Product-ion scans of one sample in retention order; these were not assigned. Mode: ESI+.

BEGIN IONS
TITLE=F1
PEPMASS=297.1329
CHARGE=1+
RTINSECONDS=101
227.9790 100
226.0390 84
227.0421 58
54.8940 51
90.9760 37
283.8490 33
56.9840 32
224.9931 25
108.9450 24
70.9921 24
149.0730 23
69.0801 22
73.9720 21
281.9541 19
85.0401 15
98.0800 14
185.9540 14
147.8730 13
END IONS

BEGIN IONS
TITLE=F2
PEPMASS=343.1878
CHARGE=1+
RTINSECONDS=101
163.0350 100
105.0610 64
91.0380 53
73.0430 47
56.9460 20
327.0041 20
202.0830 15
240.1420 13
325.2040 13
220.2071 12
284.9220 10
121.0940 10
74.9290 9
99.0300 9
184.8251 7
92.0030 6
219.8880 5
284.0001 5
END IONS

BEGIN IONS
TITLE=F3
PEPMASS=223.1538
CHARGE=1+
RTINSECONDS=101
148.9671 100
73.0540 18
91.0731 13
74.9830 7
177.0670 7
93.0850 7
209.1210 5
106.9990 3
44.9631 3
121.0881 3
95.0391 3
68.9590 2
57.0150 2
123.1460 2
81.0040 2
105.0461 2
205.1260 2
97.0081 2
END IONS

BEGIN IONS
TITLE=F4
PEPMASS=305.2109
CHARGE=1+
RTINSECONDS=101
164.0630 100
111.0970 24
259.0940 21
135.0670 16
244.9951 14
123.1580 14
68.9601 14
173.0151 11
89.0720 10
269.3370 9
109.1171 8
80.9660 8
149.0870 8
97.0910 8
71.0381 7
83.0740 7
151.0591 7
287.0090 7
END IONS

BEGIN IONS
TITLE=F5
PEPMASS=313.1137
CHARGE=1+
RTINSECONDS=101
90.9731 100
91.9980 60
225.1290 57
54.9411 44
148.9850 44
150.0291 29
81.0530 26
225.8950 5
99.0770 5
56.9970 5
78.9980 3
153.0731 3
73.0800 2
85.0181 2
58.0181 2
227.0681 1
68.9440 1
64.9641 1
END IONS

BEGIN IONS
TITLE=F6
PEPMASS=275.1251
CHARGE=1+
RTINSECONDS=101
163.0460 100
95.0471 89
121.0061 89
257.1451 87
71.0010 81
137.1800 77
217.2000 76
109.1010 71
104.9181 71
44.9780 60
118.9670 59
246.7710 58
165.0370 57
122.8721 55
81.0431 53
111.0061 52
83.0510 52
179.1920 51
END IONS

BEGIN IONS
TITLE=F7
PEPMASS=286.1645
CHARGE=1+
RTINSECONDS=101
162.8380 100
216.9941 76
56.9450 65
218.8820 44
70.9520 41
68.9270 41
201.0120 40
85.0630 40
125.0061 39
244.9340 35
110.9990 32
232.8780 31
178.9141 30
160.9680 30
263.1421 29
94.9481 29
153.1841 25
269.1170 24
END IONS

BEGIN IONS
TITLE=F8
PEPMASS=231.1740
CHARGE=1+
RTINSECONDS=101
175.0730 100
213.0541 97
185.0590 79
56.9270 77
171.0430 65
68.9760 56
54.9941 55
189.0071 55
107.0570 55
105.0221 49
137.1340 48
203.1110 45
133.0350 44
161.0561 40
152.9871 39
172.9050 39
120.9160 38
85.9030 37
END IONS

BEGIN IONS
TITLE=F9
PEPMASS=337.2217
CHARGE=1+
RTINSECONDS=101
87.0470 100
123.0370 42
319.1331 41
57.0110 41
58.9240 37
150.9090 31
145.1330 30
210.1451 30
82.9660 26
97.1110 25
249.0570 23
273.3000 20
95.1220 18
217.2060 17
168.8481 16
277.1630 16
219.2050 15
68.8970 15
END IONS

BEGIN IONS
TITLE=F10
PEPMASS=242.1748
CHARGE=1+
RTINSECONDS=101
158.0901 100
215.9731 79
86.0830 72
214.1221 61
200.1540 56
198.0220 45
159.9830 44
195.9130 41
56.9680 41
233.9521 32
94.9670 29
125.9920 23
113.9960 23
142.0390 22
55.9841 19
82.9950 19
57.9180 17
71.0011 17
END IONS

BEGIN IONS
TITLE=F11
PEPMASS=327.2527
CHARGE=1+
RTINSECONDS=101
99.0570 100
233.0071 28
174.9550 16
153.0581 16
95.0250 10
251.0450 9
229.0870 8
136.9270 5
151.9610 5
56.9590 5
171.0670 4
67.0291 4
58.9901 4
291.1130 3
108.9380 3
113.0301 3
85.0820 3
308.9720 3
END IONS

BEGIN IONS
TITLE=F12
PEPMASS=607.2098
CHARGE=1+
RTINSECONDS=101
224.9870 100
238.9450 75
239.2621 73
225.9350 55
167.1490 52
148.9820 44
299.1421 42
221.0700 33
449.4831 31
221.8681 31
291.2440 27
89.0690 23
222.1970 23
240.1860 22
90.9100 22
149.8350 20
430.0080 16
360.2110 14
END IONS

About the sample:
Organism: Homo sapiens
Instrument: Orbitrap Eclipse
Preparation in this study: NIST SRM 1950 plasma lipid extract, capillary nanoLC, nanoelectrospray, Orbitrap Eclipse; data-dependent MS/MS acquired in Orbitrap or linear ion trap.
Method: MS/MS in quadrupole linear ion trap
Material: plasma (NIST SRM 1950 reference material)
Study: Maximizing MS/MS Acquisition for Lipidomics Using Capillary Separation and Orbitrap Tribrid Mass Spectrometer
